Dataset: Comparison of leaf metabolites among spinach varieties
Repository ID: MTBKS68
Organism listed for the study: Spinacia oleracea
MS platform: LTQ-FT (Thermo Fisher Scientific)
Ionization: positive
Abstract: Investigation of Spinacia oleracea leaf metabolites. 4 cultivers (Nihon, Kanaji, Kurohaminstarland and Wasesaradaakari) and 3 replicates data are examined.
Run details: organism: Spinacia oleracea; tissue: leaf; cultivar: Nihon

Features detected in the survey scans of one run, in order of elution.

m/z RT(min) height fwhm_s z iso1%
235.177 50.76 2.0e4 18 - -
885.508 50.76 5.0e3 33 - -
379.038 50.79 4.4e4 20 1 17
1253.534 50.79 6.6e3 20 - -
1114.729 50.83 5.6e3 20 - -
377.036 50.83 4.7e3 8 - -
617.420 50.86 5.2e4 14 - -
601.426 50.86 3.5e4 10 1 58
583.415 50.86 1.5e4 12 - -
635.431 50.86 1.1e4 10 - -
586.455 50.86 7.1e3 10 - -
189.019 50.90 5.9e3 10 - -
376.042 50.93 3.3e4 22 - -
599.410 50.93 1.7e4 49 - -
1101.724 50.93 1.1e4 39 - -
570.326 50.93 8.8e3 20 - -
770.490 50.93 8.4e3 10 - -
742.510 50.93 8.3e3 25 - -
643.588 50.96 4.4e4 195 - -
609.264 50.96 3.2e4 46 - -
304.641 50.96 1.1e4 14 - -
720.615 50.96 7.1e3 12 - -
667.607 51.00 1.4e4 86 - -
189.018 51.00 9.3e3 35 - -
1101.631 51.03 5.4e3 27 - -
887.570 51.07 4.1e4 137 - -
235.182 51.07 2.4e4 8 - -
699.596 51.07 1.0e4 151 - -
683.074 51.10 1.7e4 54 - -
539.625 51.10 7.8e3 15 - -
377.035 51.10 6.3e3 60 - -
570.825 51.10 5.9e3 16 - -
968.595 51.13 1.6e4 13 - -
605.249 51.13 1.0e4 49 - -
380.023 51.13 7.6e3 19 - -
811.401 51.13 5.9e3 15 - -
610.211 51.13 4.8e3 15 - -
1141.659 51.16 1.2e4 114 - -
1218.775 51.16 1.2e4 14 - -
644.591 51.19 2.2e4 137 - -
684.077 51.19 8.2e3 20 - -
619.436 51.22 5.0e4 16 - -
601.425 51.24 3.1e4 18 1 57
382.029 51.24 1.6e4 72 - -
378.046 51.24 5.0e3 18 - -
617.420 51.27 4.5e4 23 1 25
732.562 51.27 2.4e4 25 1 63
583.415 51.27 1.3e4 12 - -
702.214 51.27 1.2e4 20 - -
336.326 51.27 1.0e4 10 - -
1123.742 51.27 6.2e3 52 - -
403.312 51.30 1.1e4 18 - -
304.637 51.30 7.8e3 38 - -
376.032 51.33 4.0e4 11 - -
378.029 51.33 2.8e4 30 - -
1287.171 51.33 1.8e4 140 - -
266.232 51.33 1.6e4 130 - -
1216.571 51.33 1.5e4 13 - -
889.576 51.33 1.2e4 79 - -
810.399 51.33 1.0e4 51 - -
607.339 51.33 5.4e3 12 - -
303.647 51.36 2.1e4 24 2 39
188.019 51.36 1.4e4 45 - -
303.642 51.36 1.2e4 11 - -
629.274 51.36 1.1e4 24 - -
235.165 51.36 7.1e3 18 - -
376.023 51.36 5.8e3 29 - -
379.038 51.39 5.2e4 24 1 10
608.278 51.39 2.5e4 27 - -
610.268 51.39 7.3e3 85 - -
887.524 51.39 6.3e3 41 - -
612.289 51.39 5.6e3 14 - -
1118.661 51.39 5.0e3 47 - -
1215.566 51.42 1.7e4 24 - -
303.642 51.42 1.0e4 13 - -
780.526 51.45 2.2e4 13 - -
303.648 51.45 1.5e4 20 2 55
811.919 51.45 1.2e4 85 - -
1288.173 51.45 1.2e4 69 - -
810.884 51.45 6.9e3 45 - -
1126.688 51.48 1.5e4 65 - -
786.563 51.48 5.2e3 18 - -
189.018 51.52 8.6e3 46 - -
188.019 51.55 1.3e4 15 - -
1124.617 51.55 1.3e4 101 - -
810.902 51.55 8.6e3 13 - -
903.555 51.55 5.9e3 19 - -
380.042 51.55 5.9e3 23 - -
208.039 51.55 5.6e3 8 - -
382.029 51.58 1.8e4 57 - -
304.637 51.58 7.7e3 54 - -
956.631 51.61 4.2e4 30 1 60
402.811 51.61 1.3e4 104 - -
1065.637 51.61 8.0e3 30 - -
783.502 51.61 6.4e3 15 - -
379.038 51.64 5.1e4 19 - -
778.546 51.64 2.3e4 21 1 60
615.498 51.64 1.8e4 26 1 46
266.232 51.64 1.3e4 10 - -
489.279 51.64 1.3e4 24 - -
610.268 51.64 8.2e3 46 - -
984.353 51.68 7.3e3 15 - -
956.578 51.71 5.3e3 17 - -
810.570 51.74 7.4e3 13 2 108
1218.773 51.74 7.2e3 23 - -
378.042 51.77 1.2e4 78 - -
824.553 51.77 6.7e3 15 - -
810.450 51.77 4.2e3 19 - -
961.587 51.80 8.1e3 21 1 64
611.269 51.80 5.9e3 15 - -
610.212 51.80 4.9e3 51 - -
189.016 51.80 4.1e3 19 - -
378.026 51.83 2.1e4 178 - -
810.398 51.83 1.0e4 13 - -
1133.744 51.83 9.1e3 24 - -
280.248 51.83 5.5e3 24 - -
1125.623 51.83 5.0e3 28 - -
394.312 51.86 8.8e3 17 - -
249.181 51.86 5.6e3 13 - -
889.576 51.89 5.8e3 15 - -
304.646 51.92 6.6e3 24 - -
117.590 51.92 6.0e3 21 - -
609.312 51.92 5.1e3 26 - -
1125.685 51.96 4.9e4 264 - -
902.552 51.96 2.7e4 109 - -
1286.169 51.96 1.6e4 140 - -
984.355 51.96 1.2e4 25 - -
266.232 51.96 1.2e4 25 - -
1088.639 51.96 8.3e3 15 - -
887.550 51.96 8.2e3 22 - -
887.525 51.96 6.6e3 22 - -
376.031 51.99 2.9e4 17 - -
188.019 51.99 1.5e4 27 - -
189.018 51.99 1.1e4 30 - -
304.643 51.99 9.9e3 19 - -
403.312 51.99 7.9e3 10 - -
376.023 51.99 5.9e3 10 - -
666.603 52.02 3.8e4 198 - -
612.208 52.02 6.6e3 11 - -
700.536 52.05 1.3e4 21 - -
394.322 52.05 8.6e3 16 - -
780.527 52.08 1.2e4 16 - -
380.042 52.08 3.5e3 10 - -
885.512 52.12 4.2e3 15 - -
783.466 52.15 1.6e4 18 1 57
778.511 52.15 1.2e4 22 - -
1125.616 52.15 5.1e3 22 - -
583.415 52.18 2.9e4 20 1 46
617.420 52.18 2.3e4 36 1 32
792.526 52.18 9.3e3 12 - -
901.503 52.18 5.1e3 42 - -
419.294 52.21 1.6e4 8 - -
619.436 52.21 1.3e4 16 - -
1084.689 52.21 1.0e4 24 - -
249.181 52.21 9.5e3 20 - -
727.363 52.21 8.2e3 69 - -
1200.764 52.21 6.8e3 20 - -
810.399 52.25 9.2e3 43 - -
601.425 52.28 1.9e4 24 1 53
1114.729 52.31 7.8e3 18 - -
612.208 52.31 6.6e3 53 - -
236.177 52.31 4.9e3 53 - -
585.431 52.35 1.4e4 18 1 48
584.416 52.35 7.4e3 28 - -
600.412 52.35 6.2e3 16 - -
280.248 52.35 6.2e3 20 - -
1101.724 52.35 6.0e3 18 - -
610.304 52.35 6.0e3 53 - -
189.019 52.35 4.0e3 22 - -
553.262 52.38 1.8e4 12 - -
1123.613 52.38 1.8e4 217 - -
713.575 52.38 5.1e3 12 - -
666.580 52.38 4.2e3 27 - -
236.187 52.38 3.1e3 18 - -
901.549 52.42 4.7e4 120 - -
188.019 52.42 1.2e4 33 - -
769.487 52.42 9.5e3 49 - -
235.165 52.42 7.9e3 25 - -
570.325 52.42 7.0e3 16 - -
653.572 52.45 6.3e3 10 - -
377.032 52.45 2.8e3 43 - -
1495.751 52.48 7.7e3 14 - -
810.880 52.48 6.8e3 64 - -
810.934 52.52 3.4e3 19 - -
379.038 52.55 4.4e4 16 - -
381.035 52.55 1.8e4 14 - -
553.596 52.55 1.2e4 87 - -
610.268 52.55 8.2e3 80 - -
684.078 52.55 7.0e3 33 - -
570.827 52.55 6.9e3 23 - -
378.020 52.55 3.8e3 10 - -
970.611 52.59 9.1e3 12 - -
852.392 52.59 6.7e3 19 - -
235.182 52.62 2.7e4 8 1 19
984.855 52.62 7.1e3 33 - -
561.842 52.62 6.0e3 36 - -
783.466 52.66 9.8e3 12 - -
778.509 52.66 7.4e3 12 - -
394.327 52.66 6.9e3 21 - -
380.040 52.66 6.2e3 41 - -
403.312 52.69 7.0e3 36 - -
1121.641 52.69 5.6e3 52 - -
1370.121 52.73 7.2e3 19 1 77
470.357 52.76 8.3e3 37 - -
304.641 52.79 1.1e4 82 - -
1495.733 52.83 8.3e3 37 - -
1200.768 52.86 6.5e3 18 - -
188.021 52.86 4.7e3 44 - -
1101.723 52.90 8.5e3 29 - -
1125.614 52.90 4.7e3 30 - -
984.353 52.93 7.8e3 26 - -
1107.673 52.93 4.1e3 20 - -
382.029 52.96 1.2e4 45 - -
541.282 52.96 7.3e3 20 - -
1065.636 52.96 5.9e3 16 - -
236.179 52.96 5.2e3 27 - -
236.184 53.00 4.9e4 14 1 7
609.263 53.00 2.2e4 44 - -
188.019 53.00 9.9e3 37 - -
1124.718 53.00 7.8e3 24 - -
280.248 53.00 5.9e3 37 - -
683.576 53.03 1.5e4 161 - -
1121.639 53.03 5.6e3 15 - -
570.325 53.06 6.5e3 28 - -
376.023 53.09 3.9e3 11 - -
639.402 53.16 2.2e4 15 1 44
982.647 53.16 1.2e4 21 1 75
655.376 53.16 7.9e3 18 - -
189.018 53.16 7.3e3 32 - -
1225.695 53.19 1.0e4 15 1 101
749.520 53.22 1.4e4 18 - -
299.707 53.22 1.3e4 11 - -
788.480 53.22 8.2e3 26 - -
299.701 53.22 5.6e3 9 - -
236.179 53.22 3.4e3 32 - -
780.563 53.25 4.0e4 27 1 49
600.422 53.25 2.3e4 24 - -
599.429 53.25 2.0e4 18 1 38
768.554 53.25 1.3e4 25 - -
617.401 53.25 1.2e4 20 - -
1357.798 53.25 7.9e3 18 - -
394.320 53.25 5.4e3 11 - -
299.705 53.28 1.8e4 22 - -
836.590 53.28 6.3e3 16 - -
787.477 53.31 1.5e4 33 - -
394.237 53.31 9.5e3 18 - -
188.019 53.31 8.7e3 7 - -
299.701 53.31 7.2e3 20 - -
599.372 53.31 6.6e3 22 - -
833.473 53.31 6.3e3 20 - -
583.425 53.31 3.8e3 15 - -
1084.690 53.34 7.5e3 123 - -
768.494 53.34 3.1e3 9 - -
767.550 53.37 4.9e4 25 - -
587.467 53.37 2.1e4 24 1 41
249.181 53.37 1.0e4 20 - -
1358.800 53.37 9.3e3 20 - -
377.041 53.40 4.8e4 9 1 7
771.503 53.40 3.5e4 27 1 47
600.395 53.40 1.0e4 18 - -
984.353 53.40 6.2e3 13 - -
605.250 53.40 5.7e3 9 - -
1288.173 53.49 4.9e3 9 - -
377.033 53.49 3.9e3 38 - -
376.042 53.52 2.2e4 7 - -
1495.733 53.52 1.3e4 25 - -
435.289 53.52 1.2e4 18 - -
394.329 53.52 7.2e3 16 - -
787.604 53.52 6.5e3 37 - -
720.614 53.55 9.7e3 67 - -
236.180 53.61 3.9e3 35 - -
565.404 53.63 2.8e4 19 1 55
189.018 53.63 5.8e3 29 - -
599.393 53.66 3.6e4 27 1 34
299.706 53.66 1.2e4 18 - -
570.325 53.66 6.2e3 18 - -
280.248 53.66 6.2e3 27 - -
683.577 53.69 1.0e4 22 - -
304.637 53.69 4.4e3 13 - -
553.261 53.72 7.9e3 28 - -
785.482 53.72 6.8e3 16 - -
1287.173 53.75 1.1e4 38 - -
742.538 53.75 1.0e4 29 - -
780.526 53.75 1.0e4 29 - -
208.039 53.75 5.1e3 20 - -
599.440 53.75 4.3e3 14 - -
541.282 53.78 7.0e3 15 - -
188.017 53.78 4.8e3 62 - -
378.029 53.81 2.1e4 44 - -
609.264 53.81 1.8e4 33 1 29
1141.660 53.81 6.4e3 27 - -
304.641 53.84 1.0e4 31 - -
188.019 53.84 1.0e4 25 - -
402.811 53.84 9.9e3 24 - -
382.029 53.84 9.8e3 53 - -
553.596 53.84 7.4e3 15 - -
188.021 53.84 5.3e3 21 - -
117.590 53.84 4.6e3 13 - -
610.306 53.84 4.3e3 14 - -
249.181 53.88 7.8e3 20 - -
984.356 53.88 5.7e3 17 - -
810.880 53.91 6.7e3 26 - -
378.020 53.91 1.9e3 18 - -
583.399 53.94 4.9e3 13 - -
394.332 53.97 7.2e3 12 - -
813.492 54.01 2.1e4 18 - -
407.244 54.07 2.3e4 8 - -
729.037 54.07 9.9e3 47 - -
1385.816 54.07 8.1e3 35 - -
1198.182 54.07 6.3e3 18 - -
1125.618 54.07 3.3e3 20 - -
797.518 54.14 4.4e4 56 - -
609.264 54.14 1.1e4 20 - -
1181.775 54.14 1.0e4 29 - -
777.543 54.14 6.4e3 27 - -
614.471 54.14 3.4e3 23 - -
376.022 54.14 3.4e3 12 - -
792.546 54.18 1.5e4 31 - -
793.531 54.18 7.7e3 41 - -
1153.568 54.18 7.6e3 23 - -
396.273 54.18 4.2e3 25 - -
786.521 54.21 3.4e3 27 - -
306.746 54.21 2.2e3 12 - -
1132.738 54.24 1.3e4 43 1 70
565.404 54.24 1.2e4 14 1 54
860.609 54.24 8.7e3 23 - -
862.606 54.28 3.5e4 23 1 56
583.415 54.28 3.4e4 19 - -
892.616 54.28 1.3e4 21 1 48
1009.710 54.28 1.0e4 19 1 45
601.426 54.28 8.6e3 19 1 57
834.574 54.28 6.3e3 25 - -
335.258 54.28 5.8e3 15 - -
862.023 54.28 5.1e3 23 - -
474.256 54.28 4.9e3 19 - -
407.245 54.31 3.1e4 19 2 71
794.510 54.31 2.5e4 29 2 97
876.621 54.31 1.4e4 23 1 63
654.509 54.31 1.1e4 33 1 53
820.594 54.31 1.0e4 31 1 63
699.596 54.31 9.5e3 27 - -
595.472 54.31 6.3e3 17 - -
419.769 54.31 5.2e3 10 - -
862.586 54.31 4.1e3 12 - -
776.511 54.31 3.1e3 25 - -
775.536 54.34 5.2e4 31 1 49
845.590 54.34 1.7e4 33 1 52
859.605 54.34 1.6e4 27 - -
1182.276 54.34 1.5e4 37 2 71
1150.567 54.34 1.1e4 31 1 70
585.452 54.34 8.1e3 44 1 51
306.742 54.34 5.1e3 19 - -
798.522 54.38 2.2e4 64 - -
859.567 54.38 2.4e3 15 - -
787.522 54.38 2.2e3 15 - -
1383.809 54.41 1.9e4 43 1 109
396.282 54.41 5.1e3 31 - -
1200.766 54.45 5.9e3 44 - -
806.562 54.48 8.4e3 31 - -
282.279 54.48 7.7e3 10 - -
833.589 54.48 5.3e3 23 - -
1214.783 54.52 6.3e3 35 - -
1107.680 54.52 4.6e3 19 - -
376.042 54.55 1.7e4 8 - -
608.268 54.55 9.9e3 66 - -
605.250 54.55 6.9e3 60 - -
798.487 54.55 4.6e3 12 - -
797.482 54.55 4.6e3 54 - -
814.496 54.59 1.1e4 42 - -
1114.730 54.59 6.1e3 48 - -
189.017 54.59 5.6e3 39 - -
728.535 54.62 9.4e3 49 - -
1139.653 54.66 2.2e4 40 - -
926.585 54.66 1.8e4 19 1 53
382.029 54.66 1.2e4 15 - -
188.019 54.66 9.6e3 21 - -
1215.787 54.66 5.1e3 25 - -
727.363 54.66 4.7e3 38 - -
378.030 54.69 2.5e4 17 - -
1100.713 54.69 1.0e4 38 - -
940.602 54.69 7.4e3 19 - -
394.323 54.73 7.1e3 17 - -
807.546 54.73 5.5e3 17 - -
1123.743 54.73 5.3e3 27 - -
934.648 54.76 2.1e4 23 1 44
742.539 54.76 7.5e3 25 - -
1065.638 54.76 7.5e3 50 1 51
1120.730 54.76 6.6e3 44 - -
931.553 54.76 6.5e3 29 1 67
859.488 54.76 5.4e3 29 - -
1103.704 54.76 5.2e3 54 - -
376.023 54.76 4.4e3 13 - -
304.637 54.76 4.3e3 23 - -
266.232 54.80 9.1e3 33 - -
948.664 54.80 7.4e3 19 - -
939.604 54.80 7.2e3 21 - -
470.357 54.80 5.9e3 33 - -
886.558 54.80 5.2e3 19 - -
901.549 54.80 5.0e3 19 - -
117.590 54.80 4.8e3 27 - -
